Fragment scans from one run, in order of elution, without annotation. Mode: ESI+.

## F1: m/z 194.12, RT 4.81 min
[Masse 109.956 Int. 65 | Masse 111.973 Int. 82 | Masse 122.037 Int. 22 | Masse 123.019 Int. 28 | Masse 132.936 Int. 22 | Masse 134.120 Int. 40 | Masse 134.906 Int. 222 | Masse 135.858 Int. 24 | Masse 138.013 Int. 95 | Masse 148.017 Int. 121 | Masse 148.979 Int. 780 | Masse 149.938 Int. 39 | Masse 151.166 Int. 54 | Masse 152.039 Int. 115 | Masse 152.962 Int. 156 | Masse 158.045 Int. 20 | Masse 161.928 Int. 25 | Masse 165.110 Int. 53 | Masse 166.022 Int. 169 | Masse 176.020 Int. 999 | Masse 177.030 Int. 155 | Masse 185.079 Int. 36]

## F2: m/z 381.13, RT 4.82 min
[Masse 271.219 Int. 23 | Masse 301.148 Int. 29 | Masse 317.013 Int. 30 | Masse 319.086 Int. 72 | Masse 320.172 Int. 30 | Masse 335.032 Int. 130 | Masse 336.160 Int. 37 | Masse 337.108 Int. 126 | Masse 345.217 Int. 152 | Masse 351.187 Int. 23 | Masse 352.160 Int. 28 | Masse 353.132 Int. 39 | Masse 353.866 Int. 20 | Masse 362.267 Int. 27 | Masse 363.082 Int. 999 | Masse 364.112 Int. 162]

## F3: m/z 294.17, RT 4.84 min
[Masse 193.142 Int. 23 | Masse 206.089 Int. 36 | Masse 220.033 Int. 36 | Masse 221.132 Int. 38 | Masse 222.012 Int. 25 | Masse 230.120 Int. 28 | Masse 232.147 Int. 47 | Masse 234.119 Int. 143 | Masse 235.057 Int. 32 | Masse 245.154 Int. 24 | Masse 248.042 Int. 125 | Masse 249.154 Int. 64 | Masse 250.101 Int. 384 | Masse 251.251 Int. 24 | Masse 252.074 Int. 32 | Masse 258.137 Int. 106 | Masse 259.102 Int. 47 | Masse 266.103 Int. 51 | Masse 267.285 Int. 63 | Masse 275.083 Int. 39 | Masse 276.110 Int. 999 | Masse 277.030 Int. 247]

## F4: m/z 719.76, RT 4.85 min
[Masse 347.909 Int. 32 | Masse 458.178 Int. 35 | Masse 523.555 Int. 65 | Masse 534.295 Int. 33 | Masse 548.710 Int. 31 | Masse 577.221 Int. 46 | Masse 606.030 Int. 43 | Masse 640.208 Int. 37 | Masse 649.891 Int. 35 | Masse 656.204 Int. 55 | Masse 657.130 Int. 149 | Masse 665.477 Int. 58 | Masse 666.050 Int. 33 | Masse 674.679 Int. 97 | Masse 675.364 Int. 56 | Masse 676.200 Int. 145 | Masse 682.506 Int. 35 | Masse 683.080 Int. 48 | Masse 689.306 Int. 39 | Masse 701.184 Int. 999 | Masse 702.096 Int. 368 | Masse 702.811 Int. 50]

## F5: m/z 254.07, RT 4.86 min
[Masse 83.948 Int. 75 | Masse 101.943 Int. 752 | Masse 129.910 Int. 74 | Masse 148.097 Int. 41 | Masse 161.904 Int. 82 | Masse 165.075 Int. 49 | Masse 179.987 Int. 305 | Masse 190.166 Int. 48 | Masse 192.239 Int. 36 | Masse 193.069 Int. 39 | Masse 194.133 Int. 148 | Masse 207.063 Int. 64 | Masse 208.066 Int. 145 | Masse 209.120 Int. 61 | Masse 209.997 Int. 43 | Masse 212.032 Int. 71 | Masse 218.025 Int. 49 | Masse 222.153 Int. 53 | Masse 226.142 Int. 33 | Masse 235.080 Int. 679 | Masse 236.060 Int. 999 | Masse 237.091 Int. 146]

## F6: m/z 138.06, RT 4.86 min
[Masse 54.945 Int. 44 | Masse 55.928 Int. 42 | Masse 68.935 Int. 126 | Masse 70.044 Int. 44 | Masse 82.014 Int. 249 | Masse 83.887 Int. 37 | Masse 88.109 Int. 35 | Masse 93.112 Int. 36 | Masse 94.948 Int. 214 | Masse 95.868 Int. 999 | Masse 104.034 Int. 82 | Masse 109.871 Int. 986 | Masse 110.857 Int. 531 | Masse 119.936 Int. 893 | Masse 120.975 Int. 456 | Masse 123.057 Int. 127]

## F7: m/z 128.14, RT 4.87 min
[Masse 58.985 Int. 33 | Masse 71.928 Int. 76 | Masse 81.939 Int. 38 | Masse 82.946 Int. 301 | Masse 84.096 Int. 34 | Masse 85.044 Int. 28 | Masse 86.057 Int. 84 | Masse 100.075 Int. 72 | Masse 101.089 Int. 91 | Masse 109.981 Int. 116 | Masse 110.953 Int. 999]

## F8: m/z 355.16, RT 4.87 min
[Masse 281.106 Int. 26 | Masse 292.084 Int. 39 | Masse 293.149 Int. 58 | Masse 294.219 Int. 34 | Masse 295.027 Int. 41 | Masse 301.109 Int. 25 | Masse 309.024 Int. 111 | Masse 310.067 Int. 54 | Masse 311.063 Int. 56 | Masse 312.026 Int. 20 | Masse 319.125 Int. 125 | Masse 320.072 Int. 32 | Masse 323.334 Int. 24 | Masse 325.156 Int. 22 | Masse 327.085 Int. 31 | Masse 336.127 Int. 63 | Masse 336.971 Int. 999 | Masse 338.084 Int. 257 | Masse 345.822 Int. 22]

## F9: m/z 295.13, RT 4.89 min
[Masse 205.149 Int. 31 | Masse 208.184 Int. 30 | Masse 221.087 Int. 30 | Masse 233.197 Int. 105 | Masse 234.131 Int. 33 | Masse 235.147 Int. 55 | Masse 236.061 Int. 36 | Masse 248.126 Int. 47 | Masse 249.117 Int. 245 | Masse 250.149 Int. 83 | Masse 251.179 Int. 226 | Masse 252.176 Int. 27 | Masse 252.997 Int. 34 | Masse 259.054 Int. 86 | Masse 260.133 Int. 38 | Masse 265.232 Int. 33 | Masse 266.179 Int. 36 | Masse 267.064 Int. 108 | Masse 276.103 Int. 208 | Masse 277.057 Int. 999 | Masse 278.008 Int. 169 | Masse 285.983 Int. 27]

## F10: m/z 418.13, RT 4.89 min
[Masse 312.150 Int. 24 | Masse 317.133 Int. 24 | Masse 320.301 Int. 36 | Masse 330.014 Int. 29 | Masse 332.022 Int. 24 | Masse 333.202 Int. 23 | Masse 339.313 Int. 27 | Masse 353.863 Int. 66 | Masse 355.154 Int. 40 | Masse 356.113 Int. 54 | Masse 357.375 Int. 46 | Masse 358.168 Int. 42 | Masse 365.157 Int. 28 | Masse 372.170 Int. 116 | Masse 373.103 Int. 96 | Masse 374.146 Int. 210 | Masse 376.762 Int. 29 | Masse 382.025 Int. 112 | Masse 382.916 Int. 226 | Masse 399.128 Int. 102 | Masse 400.162 Int. 999 | Masse 400.997 Int. 428]

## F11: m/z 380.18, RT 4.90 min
[Masse 216.022 Int. 40 | Masse 275.294 Int. 32 | Masse 291.128 Int. 28 | Masse 298.225 Int. 30 | Masse 306.336 Int. 24 | Masse 309.331 Int. 23 | Masse 316.043 Int. 69 | Masse 318.169 Int. 87 | Masse 320.179 Int. 44 | Masse 321.127 Int. 31 | Masse 326.102 Int. 27 | Masse 334.087 Int. 136 | Masse 335.115 Int. 66 | Masse 336.156 Int. 162 | Masse 337.094 Int. 28 | Masse 338.106 Int. 31 | Masse 344.124 Int. 110 | Masse 345.005 Int. 52 | Masse 348.162 Int. 41 | Masse 352.163 Int. 43 | Masse 362.104 Int. 999 | Masse 363.027 Int. 307]

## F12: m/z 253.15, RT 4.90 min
[Masse 101.919 Int. 51 | Masse 153.986 Int. 27 | Masse 164.142 Int. 71 | Masse 165.090 Int. 31 | Masse 179.982 Int. 33 | Masse 190.148 Int. 34 | Masse 192.114 Int. 71 | Masse 193.034 Int. 54 | Masse 194.022 Int. 22 | Masse 195.186 Int. 40 | Masse 197.198 Int. 46 | Masse 206.057 Int. 36 | Masse 207.058 Int. 79 | Masse 208.972 Int. 48 | Masse 211.023 Int. 21 | Masse 225.100 Int. 47 | Masse 234.169 Int. 197 | Masse 235.103 Int. 999 | Masse 236.120 Int. 91]

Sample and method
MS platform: 7T LTQ FT Ultra, Thermo Fisher Scientific
Run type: pooled QC
Method: reverse phase LC, positive ESI, FT-ICR
Title: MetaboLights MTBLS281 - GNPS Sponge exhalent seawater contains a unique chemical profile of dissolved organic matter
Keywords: Coral reef sea water
